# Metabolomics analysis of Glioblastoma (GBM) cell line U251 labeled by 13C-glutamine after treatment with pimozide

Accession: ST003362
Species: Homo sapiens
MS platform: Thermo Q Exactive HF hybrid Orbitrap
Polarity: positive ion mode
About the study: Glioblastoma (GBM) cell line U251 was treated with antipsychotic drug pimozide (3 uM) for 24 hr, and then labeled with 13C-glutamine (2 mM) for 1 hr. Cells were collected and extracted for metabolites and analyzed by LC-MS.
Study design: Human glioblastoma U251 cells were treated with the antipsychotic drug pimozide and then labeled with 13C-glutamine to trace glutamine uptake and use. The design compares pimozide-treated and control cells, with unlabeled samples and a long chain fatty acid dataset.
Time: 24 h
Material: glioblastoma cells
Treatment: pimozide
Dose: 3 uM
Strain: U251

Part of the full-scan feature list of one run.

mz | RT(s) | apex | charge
84.055 | 86 | 3.9e5 | -
84.055 | 87 | 3.3e5 | -
84.055 | 89 | 3.4e5 | -
94.052 | 91 | 1.4e6 | 1
161.082 | 91 | 1.3e6 | 1
126.066 | 91 | 1.1e6 | 1
68.049 | 91 | 1.1e6 | 1
107.060 | 91 | 8.3e5 | 1
149.082 | 91 | 6.8e5 | 1
140.058 | 91 | 2.8e5 | -
93.044 | 91 | 2.2e5 | -
67.029 | 91 | 2.1e5 | -
135.079 | 91 | 2.1e5 | -
95.060 | 91 | 2.0e5 | -
79.029 | 91 | 1.9e5 | -
120.055 | 91 | 6.2e5 | 1
124.087 | 91 | 3.1e5 | 1
98.047 | 91 | 2.8e5 | -
80.037 | 91 | 2.6e5 | -
98.961 | 92 | 1.3e6 | -
111.020 | 92 | 1.2e6 | -
154.977 | 92 | 7.5e5 | -
130.933 | 92 | 6.6e5 | -
108.961 | 92 | 6.6e5 | -
159.969 | 92 | 5.5e5 | -
120.102 | 92 | 5.2e5 | -
97.028 | 92 | 3.7e5 | -
116.972 | 92 | 3.6e5 | -
125.964 | 92 | 3.0e5 | -
137.059 | 92 | 2.7e5 | -
170.984 | 92 | 2.3e5 | -
197.000 | 92 | 1.1e6 | -
232.984 | 92 | 1.1e6 | -
111.968 | 92 | 1.1e6 | -
108.517 | 92 | 1.0e6 | -
72.937 | 92 | 9.4e5 | -
141.958 | 92 | 9.1e5 | -
223.988 | 92 | 7.6e5 | -
235.988 | 92 | 7.5e5 | -
77.999 | 92 | 7.4e5 | -
92.033 | 92 | 7.4e5 | -
160.020 | 92 | 7.0e5 | -
193.930 | 92 | 6.2e5 | -
140.951 | 92 | 6.0e5 | -
89.023 | 92 | 5.5e5 | -
214.987 | 92 | 4.9e5 | -
119.013 | 92 | 4.9e5 | -
348.069 | 92 | 4.9e5 | -
126.972 | 92 | 4.8e5 | -
153.978 | 92 | 4.3e5 | -
90.903 | 92 | 4.2e5 | -
97.968 | 92 | 3.8e5 | -
105.520 | 92 | 3.6e5 | -
199.001 | 92 | 3.5e5 | -
129.138 | 92 | 3.4e5 | -
227.979 | 92 | 3.3e5 | -
154.967 | 92 | 3.3e5 | -
247.961 | 92 | 3.0e5 | -
159.017 | 92 | 2.9e5 | -
167.974 | 92 | 2.9e5 | -
129.934 | 92 | 2.9e5 | -
114.964 | 92 | 2.7e5 | -
231.992 | 92 | 2.5e5 | -
237.983 | 92 | 2.5e5 | -
170.961 | 92 | 2.3e5 | -
158.027 | 92 | 2.3e5 | -
176.092 | 92 | 2.0e5 | -
97.009 | 92 | 1.9e5 | -
98.060 | 92 | 1.8e5 | -
167.104 | 92 | 1.3e6 | -
189.087 | 92 | 1.3e6 | 1
173.985 | 92 | 1.1e6 | -
70.065 | 92 | 9.8e5 | -
127.111 | 92 | 9.8e5 | -
149.940 | 92 | 7.9e5 | -
198.980 | 92 | 7.5e5 | -
194.966 | 92 | 6.7e5 | -
144.065 | 92 | 5.2e5 | -
145.122 | 92 | 5.0e5 | -
289.965 | 92 | 4.4e5 | -
203.053 | 92 | 4.3e5 | -
113.096 | 92 | 4.0e5 | -
109.515 | 92 | 4.0e5 | -
175.059 | 92 | 3.4e5 | -
277.103 | 92 | 3.3e5 | -
189.123 | 92 | 3.2e5 | -
301.473 | 92 | 3.2e5 | -
334.995 | 92 | 3.0e5 | -
620.931 | 92 | 3.0e5 | -
96.009 | 92 | 2.9e5 | -
301.977 | 92 | 2.8e5 | -
83.536 | 92 | 2.4e5 | -
144.138 | 92 | 2.3e5 | -
527.157 | 92 | 2.3e5 | -
140.068 | 92 | 2.3e5 | -
184.058 | 92 | 2.2e5 | -
86.006 | 92 | 1.9e5 | -
342.019 | 92 | 1.9e5 | -
79.018 | 92 | 1.8e5 | -
199.032 | 92 | 1.7e5 | -
338.005 | 92 | 1.7e5 | -
182.002 | 92 | 1.4e6 | -
193.119 | 92 | 1.0e6 | -
134.027 | 92 | 1.0e6 | -
74.096 | 92 | 9.0e5 | -
133.561 | 92 | 8.3e5 | -
146.165 | 92 | 8.0e5 | -
339.008 | 92 | 6.1e5 | -
134.044 | 92 | 4.0e5 | -
107.517 | 92 | 3.8e5 | -
311.091 | 92 | 3.6e5 | -
74.078 | 92 | 3.5e5 | -
138.058 | 92 | 3.3e5 | -
154.990 | 92 | 3.2e5 | -
110.071 | 92 | 3.0e5 | -
343.021 | 92 | 2.9e5 | -
175.108 | 92 | 2.8e5 | -
360.990 | 92 | 2.7e5 | -
213.109 | 92 | 2.6e5 | -
369.350 | 92 | 2.1e5 | -
170.042 | 92 | 1.9e5 | -
83.049 | 92 | 1.8e5 | -
178.071 | 92 | 9.6e5 | -
76.039 | 92 | 5.8e5 | -
200.973 | 92 | 5.1e5 | -
223.063 | 92 | 4.5e5 | -
74.060 | 92 | 4.0e5 | -
419.314 | 92 | 2.7e5 | -
134.057 | 92 | 2.6e5 | -
204.086 | 92 | 2.4e5 | -
90.055 | 92 | 1.1e6 | -
357.248 | 92 | 1.1e6 | 1
174.075 | 92 | 1.1e6 | -
213.146 | 92 | 8.7e5 | -
144.047 | 92 | 7.5e5 | -
332.094 | 92 | 6.5e5 | -
204.988 | 92 | 5.0e5 | -
186.019 | 92 | 4.9e5 | -
122.081 | 92 | 3.3e5 | -
292.102 | 92 | 2.4e5 | -
192.097 | 92 | 2.4e5 | -
131.081 | 92 | 2.2e5 | -
71.029 | 92 | 2.1e5 | -
215.016 | 92 | 1.8e5 | -
148.003 | 92 | 1.8e5 | -
65.060 | 92 | 1.8e5 | -
64.016 | 92 | 8.8e5 | -
133.073 | 92 | 7.2e5 | -
137.071 | 92 | 6.3e5 | -
210.098 | 92 | 3.0e5 | -
158.153 | 92 | 2.7e5 | -
274.014 | 92 | 2.3e5 | -
274.092 | 92 | 2.2e5 | -
413.954 | 92 | 2.0e5 | -
151.070 | 93 | 7.8e5 | -
362.014 | 93 | 6.6e5 | -
148.096 | 93 | 5.3e5 | -
96.922 | 93 | 4.3e5 | -
630.066 | 93 | 4.2e5 | 1
147.076 | 93 | 3.7e5 | -
106.068 | 93 | 3.4e5 | -
151.089 | 93 | 3.2e5 | -
208.001 | 93 | 3.1e5 | -
154.058 | 93 | 3.0e5 | -
647.107 | 93 | 3.0e5 | -
383.995 | 93 | 2.8e5 | -
91.542 | 93 | 2.7e5 | -
669.089 | 93 | 2.5e5 | -
144.102 | 93 | 2.3e5 | -
280.091 | 93 | 2.0e5 | -
150.066 | 93 | 1.7e5 | -
263.087 | 93 | 1.7e5 | -
148.112 | 93 | 6.0e5 | -
119.080 | 93 | 4.0e5 | -
69.045 | 93 | 3.7e5 | -
134.063 | 93 | 2.9e5 | -
149.063 | 93 | 2.9e5 | -
425.981 | 93 | 2.8e5 | -
228.195 | 93 | 2.0e5 | -
82.014 | 93 | 1.8e5 | -
83.037 | 93 | 1.8e5 | -
276.154 | 93 | 4.6e5 | -
61.048 | 93 | 2.2e5 | -
236.998 | 93 | 1.9e5 | -
210.006 | 93 | 1.9e5 | -
310.112 | 93 | 9.1e5 | -
344.003 | 93 | 3.9e5 | -
629.098 | 93 | 3.3e5 | -
465.996 | 93 | 3.0e5 | -
259.113 | 93 | 2.7e5 | -
440.095 | 93 | 2.5e5 | -
166.053 | 93 | 1.7e5 | -
173.071 | 93 | 6.4e5 | -
157.060 | 93 | 3.5e5 | -
158.042 | 93 | 2.9e5 | -
104.992 | 93 | 1.9e5 | -
263.123 | 93 | 1.8e5 | -
105.110 | 93 | 5.6e5 | -
350.011 | 93 | 9.7e5 | -
217.118 | 93 | 7.9e5 | -
343.232 | 93 | 6.7e5 | -
122.096 | 93 | 5.4e5 | -
246.108 | 93 | 3.2e5 | -
147.113 | 93 | 3.0e5 | -
288.227 | 93 | 2.9e5 | -
185.116 | 93 | 2.5e5 | -
407.970 | 93 | 1.9e5 | -
197.053 | 93 | 1.8e5 | -
179.630 | 94 | 2.6e5 | -
357.044 | 94 | 8.5e5 | 1
234.997 | 94 | 7.6e5 | -
108.055 | 94 | 5.1e5 | -
415.003 | 94 | 2.0e5 | -
194.117 | 94 | 7.6e5 | -
123.055 | 94 | 6.3e5 | -
153.099 | 94 | 5.0e5 | -
240.109 | 94 | 4.8e5 | -
608.088 | 94 | 4.7e5 | -
465.991 | 94 | 4.5e5 | -
72.081 | 94 | 4.1e5 | -
235.092 | 94 | 3.3e5 | -
125.071 | 94 | 3.1e5 | -
132.115 | 94 | 2.9e5 | -
487.974 | 94 | 2.2e5 | -
262.090 | 94 | 2.1e5 | -
261.994 | 94 | 2.0e5 | -
362.984 | 94 | 1.9e5 | -
481.955 | 94 | 1.9e5 | -
81.044 | 94 | 1.9e5 | -
257.074 | 94 | 1.8e5 | -
179.128 | 94 | 1.3e6 | -
493.981 | 94 | 6.1e5 | -
172.096 | 94 | 2.2e5 | -
97.064 | 94 | 2.0e5 | -
175.119 | 94 | 9.7e5 | -
86.060 | 94 | 2.9e5 | -
99.080 | 94 | 2.2e5 | -
260.171 | 94 | 1.9e5 | -
137.597 | 94 | 5.2e5 | -
172.120 | 94 | 4.8e5 | 2
102.127 | 94 | 3.8e5 | -
273.802 | 94 | 1.7e5 | -
143.081 | 95 | 3.3e5 | -
61.040 | 95 | 2.0e5 | -
218.043 | 95 | 6.5e5 | -
163.061 | 95 | 3.0e5 | -
320.108 | 95 | 5.6e5 | -
311.145 | 95 | 5.3e5 | -
328.110 | 95 | 5.0e5 | -
342.089 | 95 | 2.0e5 | -
156.138 | 95 | 7.3e5 | -
410.200 | 95 | 3.6e5 | 2
232.129 | 95 | 3.4e5 | -
262.103 | 95 | 1.9e5 | -
344.064 | 95 | 1.8e5 | -
495.101 | 95 | 1.8e5 | -
128.107 | 95 | 1.8e5 | -
473.118 | 95 | 9.6e5 | 1
136.048 | 95 | 1.7e5 | -
135.101 | 95 | 1.3e6 | 1
74.060 | 95 | 5.8e5 | -
196.057 | 95 | 3.5e5 | -
83.060 | 95 | 2.7e5 | -
142.948 | 96 | 1.1e6 | -
529.984 | 96 | 7.9e5 | 1
251.185 | 96 | 5.3e5 | 1
378.113 | 96 | 4.5e5 | 1
197.041 | 96 | 3.1e5 | -
341.002 | 96 | 2.0e5 | -
152.128 | 96 | 1.8e5 | -
241.079 | 96 | 1.2e6 | 1
82.945 | 96 | 9.9e5 | -
164.930 | 96 | 6.7e5 | -
69.045 | 96 | 4.5e5 | -
84.044 | 96 | 4.3e5 | -
86.060 | 96 | 3.8e5 | -
263.061 | 96 | 3.5e5 | -
191.164 | 96 | 3.2e5 | -
171.062 | 96 | 2.4e5 | -
97.039 | 96 | 2.2e5 | -
158.964 | 96 | 2.1e5 | -
99.055 | 96 | 2.1e5 | -
254.136 | 96 | 1.8e5 | -
232.154 | 96 | 2.4e5 | -
277.686 | 96 | 2.2e5 | 2
278.694 | 96 | 9.8e5 | 2
551.968 | 96 | 2.3e5 | -
138.906 | 96 | 1.9e5 | -
216.922 | 96 | 1.8e5 | -
116.107 | 96 | 1.8e5 | -
333.176 | 96 | 4.7e5 | -
212.139 | 96 | 4.7e5 | -
175.053 | 96 | 3.0e5 | -
88.075 | 96 | 2.5e5 | -
359.155 | 96 | 2.1e5 | -
509.004 | 96 | 2.0e5 | -
203.113 | 96 | 1.3e6 | -
363.186 | 96 | 4.4e5 | -
169.085 | 96 | 1.8e5 | -
254.124 | 97 | 1.4e6 | -
249.107 | 97 | 1.2e6 | -
532.187 | 97 | 5.1e5 | -
276.105 | 97 | 4.1e5 | -
106.050 | 97 | 1.2e6 | -
96.044 | 97 | 1.1e6 | -
271.089 | 97 | 3.1e5 | -
567.960 | 97 | 2.9e5 | -
251.979 | 97 | 2.5e5 | -
529.013 | 97 | 1.7e5 | -
307.940 | 97 | 1.7e5 | -
292.134 | 97 | 7.1e5 | -
207.998 | 97 | 5.1e5 | -
186.131 | 97 | 4.0e5 | -
106.065 | 97 | 3.2e5 | -
339.076 | 97 | 2.9e5 | -
140.053 | 97 | 1.0e6 | -
249.983 | 97 | 7.8e5 | -
139.045 | 97 | 5.2e5 | -
201.073 | 97 | 2.7e5 | -
293.140 | 97 | 2.7e5 | -
99.026 | 97 | 2.4e5 | -
200.089 | 97 | 5.5e5 | -
87.044 | 97 | 5.5e5 | -
60.081 | 97 | 5.5e5 | -
216.631 | 97 | 4.3e5 | -
215.125 | 97 | 3.9e5 | -
94.065 | 97 | 3.4e5 | -
217.118 | 97 | 1.3e6 | -
545.980 | 97 | 8.3e5 | -
144.125 | 97 | 7.3e5 | -
83.060 | 97 | 5.0e5 | -
196.009 | 97 | 4.9e5 | -
80.049 | 97 | 4.6e5 | -
143.081 | 97 | 3.8e5 | -
276.119 | 97 | 3.3e5 | -
214.014 | 98 | 9.1e5 | -
273.090 | 98 | 6.1e5 | -
606.083 | 98 | 5.9e5 | -
102.091 | 98 | 5.6e5 | -
238.012 | 98 | 3.3e5 | -
135.003 | 98 | 1.0e6 | -
162.076 | 98 | 4.3e5 | -
201.159 | 98 | 4.0e5 | -
334.123 | 98 | 3.7e5 | -
607.974 | 98 | 3.6e5 | -
444.031 | 98 | 1.3e6 | -
744.078 | 98 | 1.2e6 | -
260.196 | 98 | 1.2e6 | -
250.129 | 98 | 1.1e6 | -
198.037 | 98 | 1.1e6 | -
211.068 | 98 | 1.0e6 | -
144.102 | 98 | 7.0e5 | -
263.087 | 98 | 7.0e5 | -
81.017 | 98 | 6.0e5 | -
218.102 | 98 | 5.0e5 | -
145.097 | 98 | 4.5e5 | -
231.097 | 98 | 1.2e6 | -
233.113 | 98 | 9.9e5 | -
215.647 | 98 | 9.8e5 | -
178.053 | 98 | 9.4e5 | -
158.027 | 98 | 8.9e5 | -
134.044 | 98 | 7.8e5 | -
205.081 | 98 | 3.9e5 | -
233.077 | 98 | 9.7e5 | -
73.078 | 98 | 8.9e5 | -
217.129 | 98 | 1.1e6 | -
269.160 | 98 | 8.2e5 | -
124.039 | 98 | 5.1e5 | -
61.011 | 98 | 4.7e5 | -
163.042 | 98 | 4.1e5 | -
233.058 | 98 | 1.1e6 | -
288.202 | 98 | 9.8e5 | -
299.171 | 98 | 8.9e5 | -
542.067 | 98 | 8.7e5 | -
254.079 | 98 | 5.0e5 | -
164.037 | 98 | 5.0e5 | -
238.075 | 99 | 8.8e5 | -
162.022 | 99 | 6.0e5 | -
199.131 | 99 | 3.7e5 | -
343.159 | 99 | 3.5e5 | -
619.184 | 99 | 9.9e5 | -
247.140 | 99 | 9.8e5 | -
243.143 | 99 | 7.5e5 | -
131.016 | 99 | 7.3e5 | -
316.106 | 99 | 9.1e5 | -
102.037 | 99 | 6.3e5 | -
334.085 | 99 | 1.1e6 | -
193.143 | 99 | 9.8e5 | -
644.170 | 99 | 7.1e5 | -
337.084 | 99 | 1.3e6 | -
120.065 | 99 | 1.0e6 | -
70.065 | 99 | 9.5e5 | -
60.081 | 99 | 6.8e5 | -
90.055 | 99 | 5.4e5 | -
333.082 | 99 | 1.2e6 | -
233.101 | 99 | 9.4e5 | -
156.076 | 99 | 9.3e5 | -
88.058 | 99 | 9.3e5 | -
659.137 | 99 | 5.6e5 | -
243.157 | 99 | 4.1e5 | -
